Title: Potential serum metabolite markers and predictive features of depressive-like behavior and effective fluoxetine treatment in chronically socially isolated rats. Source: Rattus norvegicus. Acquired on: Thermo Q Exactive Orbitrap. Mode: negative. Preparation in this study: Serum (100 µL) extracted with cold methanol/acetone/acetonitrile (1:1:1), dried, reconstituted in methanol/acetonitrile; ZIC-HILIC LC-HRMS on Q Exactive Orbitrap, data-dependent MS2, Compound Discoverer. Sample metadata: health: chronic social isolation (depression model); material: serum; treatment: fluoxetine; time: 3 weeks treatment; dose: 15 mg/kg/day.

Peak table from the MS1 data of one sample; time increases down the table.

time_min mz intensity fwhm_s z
10.34 88.0411 3.5e4 10 -
10.34 588.3307 3.5e4 17 -
10.34 138.0319 2.7e4 23 -
10.34 154.9485 2.6e4 20 -
10.34 77.0154 1.5e4 17 -
10.34 115.0163 1.3e4 20 -
10.34 188.0006 1.1e4 17 -
10.40 134.8663 3.9e5 23 -
10.40 187.9426 2.5e5 26 -
10.40 187.8618 2.2e5 10 -
10.40 130.0521 1.3e5 13 -
10.40 157.0126 9.9e4 26 -
10.40 221.0126 8.5e4 26 -
10.40 83.0254 8.1e4 58 -
10.40 170.8341 6.9e4 17 -
10.40 229.9373 6.5e4 36 -
10.40 168.8372 4.4e4 17 -
10.40 221.9032 4.0e4 13 -
10.40 163.9093 3.8e4 13 -
10.40 248.9219 3.6e4 10 -
10.40 210.9322 3.1e4 17 -
10.40 323.0794 3.1e4 13 -
10.40 172.8309 2.7e4 13 -
10.40 146.9236 2.6e4 17 -
10.40 102.9500 2.2e4 20 -
10.40 209.0558 2.0e4 20 -
10.40 390.8706 1.9e4 17 -
10.40 121.9454 1.6e4 17 -
10.40 185.9482 1.6e4 17 -
10.40 174.0569 1.4e4 20 -
10.40 114.9912 1.2e4 20 -
10.45 86.0001 3.2e5 26 -
10.45 146.9671 9.5e4 20 -
10.45 84.9517 6.0e4 17 -
10.45 192.9892 6.0e4 17 -
10.45 146.9842 2.4e4 17 -
10.45 129.9375 2.0e4 20 -
10.45 251.0774 1.9e4 23 -
10.45 102.0206 1.5e4 17 -
10.45 211.1096 9.6e3 16 -
10.51 132.0678 3.7e5 13 -
10.51 98.9500 2.9e5 17 -
10.51 188.9503 2.5e5 13 -
10.51 171.9478 2.4e5 13 -
10.51 101.9348 1.9e5 10 -
10.51 82.9545 1.8e5 17 -
10.51 220.0078 1.7e5 13 -
10.51 232.9315 1.6e5 33 -
10.51 194.9064 1.4e5 13 -
10.51 117.9300 1.1e5 13 -
10.51 278.1244 1.1e5 23 -
10.51 233.9300 7.3e4 17 -
10.51 229.9526 7.0e4 23 -
10.51 208.9350 6.5e4 20 -
10.51 128.9301 6.3e4 20 -
10.51 114.9354 5.7e4 16 -
10.51 245.9474 4.0e4 20 -
10.51 142.9453 2.7e4 13 -
10.51 180.9739 2.6e4 23 -
10.51 76.0123 2.6e4 29 -
10.51 118.9281 2.4e4 13 -
10.51 125.9300 2.2e4 20 -
10.56 99.9267 5.0e5 16 -
10.56 173.9633 1.7e5 13 -
10.56 155.9530 1.3e5 13 -
10.56 73.9707 1.0e5 62 -
10.56 111.0213 8.0e4 13 -
10.56 241.9739 6.7e4 13 -
10.56 96.9611 4.1e4 20 -
10.56 140.0365 2.9e4 65 -
10.56 148.9922 2.6e4 20 -
10.56 224.0780 2.1e4 33 -
10.56 166.0154 2.0e4 26 -
10.56 94.0054 2.0e4 26 -
10.56 194.9247 1.4e4 20 -
10.56 300.0392 8.4e3 13 -
10.62 174.9568 2.7e4 55 -
10.62 309.0227 2.6e4 42 -
10.62 263.0175 2.0e4 20 -
10.67 125.0368 4.1e5 10 -
10.67 174.9083 2.9e5 13 -
10.67 122.0009 2.5e4 13 -
10.72 72.9932 8.5e4 230 -
10.72 218.9915 6.8e4 33 -
10.78 625.9107 5.0e5 13 -
10.78 374.0260 4.3e5 13 -
10.78 709.8719 3.0e5 10 -
10.78 118.9320 2.4e5 16 -
10.78 300.8779 1.9e5 16 -
10.78 424.8698 1.3e5 16 -
10.78 120.9292 9.7e4 16 -
10.78 286.8531 9.0e4 16 -
10.78 142.9764 8.8e4 16 -
10.78 676.7548 6.8e4 13 -
10.78 170.9711 6.0e4 16 -
10.78 84.9696 4.8e4 10 -
10.78 372.8124 4.3e4 13 -
10.78 144.0465 3.8e4 69 -
10.78 454.7757 3.6e4 13 -
10.78 450.8295 3.6e4 13 -
10.78 288.8508 3.2e4 13 -
10.78 554.8372 2.7e4 20 -
10.78 126.0321 2.6e4 65 -
10.78 143.0724 2.6e4 26 -
10.78 470.8749 2.5e4 16 -
10.78 187.0019 2.5e4 13 -
10.78 358.8511 1.9e4 20 -
10.78 68.0141 1.3e4 36 -
10.84 128.9649 4.5e5 16 -
10.84 552.7621 4.5e5 13 -
10.84 468.8007 4.4e5 13 -
10.84 636.7243 4.3e5 10 -
10.84 384.8390 3.4e5 13 -
10.84 720.6862 3.4e5 13 -
10.84 804.6476 2.9e5 10 -
10.84 128.9674 2.1e5 13 -
10.84 128.9994 1.4e5 16 -
10.84 280.9081 1.4e5 23 -
10.84 364.8693 1.3e5 16 -
10.84 340.9084 1.3e5 16 -
10.84 128.9691 1.3e5 16 -
10.84 532.7920 1.0e5 16 -
10.84 256.9471 9.8e4 16 -
10.84 448.8310 9.4e4 16 -
10.84 508.8303 8.3e4 16 -
10.84 592.7922 8.2e4 10 -
10.84 128.9517 8.1e4 10 -
10.84 616.7544 7.7e4 16 -
10.84 370.8144 6.4e4 16 -
10.84 132.9631 5.6e4 16 -
10.84 700.7158 5.6e4 13 -
10.84 638.7241 4.9e4 10 -
10.84 784.6785 4.2e4 16 -
10.84 510.8289 3.9e4 13 -
10.84 534.7912 3.9e4 16 -
10.84 216.9174 3.7e4 10 -
10.84 538.7374 3.7e4 16 -
10.84 366.8677 3.0e4 20 -
10.84 618.7522 2.8e4 16 -
10.84 386.9143 2.6e4 13 -
10.84 594.7903 2.5e4 13 -
10.84 760.7164 2.5e4 13 -
10.89 196.9475 7.0e4 26 -
10.89 282.9064 1.8e4 23 -
10.94 245.1255 2.2e5 13 -
10.94 132.0678 1.5e5 17 -
11.00 187.1095 5.2e5 13 -
11.00 697.3112 4.3e5 10 2
11.00 190.9292 1.8e5 23 -
11.00 89.0347 4.0e4 29 -
11.00 192.9293 3.6e4 29 -
11.00 89.0362 2.2e4 26 -
11.06 269.0876 4.6e5 16 -
11.06 157.0127 2.1e5 20 -
11.06 132.8691 7.6e4 29 -
11.06 134.8662 4.8e4 23 -
11.06 245.0528 3.9e4 19 -
11.06 172.9585 2.9e4 23 -
11.06 273.1453 2.4e4 13 -
11.06 564.3304 1.7e4 16 -
11.11 243.9680 2.8e5 16 -
11.11 186.0891 1.6e5 13 -
11.11 221.0127 1.3e5 13 -
11.11 66.0097 9.2e4 26 -
11.11 229.9525 3.9e4 13 -
11.11 98.9500 3.6e4 19 -
11.11 201.9580 2.4e4 13 -
11.11 244.9683 1.8e4 13 -
11.16 89.0227 3.4e5 42 -
11.16 207.9692 3.3e5 13 -
11.16 61.9882 2.3e5 13 -
11.16 106.9821 2.2e5 10 -
11.16 86.0001 2.1e5 26 -
11.16 289.9733 7.8e4 10 -
11.16 145.0629 5.3e4 19 -
11.22 74.0245 2.2e5 13 -
11.22 123.9714 2.0e5 10 -
11.22 99.9267 9.0e4 23 -
11.22 159.0784 8.8e4 13 -
11.22 187.9425 8.8e4 13 -
11.22 115.0050 8.5e4 16 -
11.22 171.9479 7.0e4 19 -
11.22 96.0099 6.2e4 29 -
11.22 173.9633 5.9e4 23 -
11.22 112.0417 3.9e4 26 -
11.22 155.9530 3.4e4 16 -
11.22 134.0009 2.6e4 26 -
11.22 110.0260 2.3e4 69 -
11.22 233.9302 2.1e4 16 -
11.22 224.0497 1.6e4 26 -
11.27 160.0625 4.8e5 16 -
11.27 126.9371 4.6e5 19 -
11.27 105.0205 3.6e5 13 -
11.27 128.9342 3.1e5 29 -
11.27 117.0207 2.7e5 19 -
11.27 118.0176 1.2e5 13 -
11.27 304.0707 1.2e5 13 -
11.27 145.0517 9.3e4 22 -
11.27 83.0254 8.7e4 26 -
11.27 175.0256 7.4e4 13 -
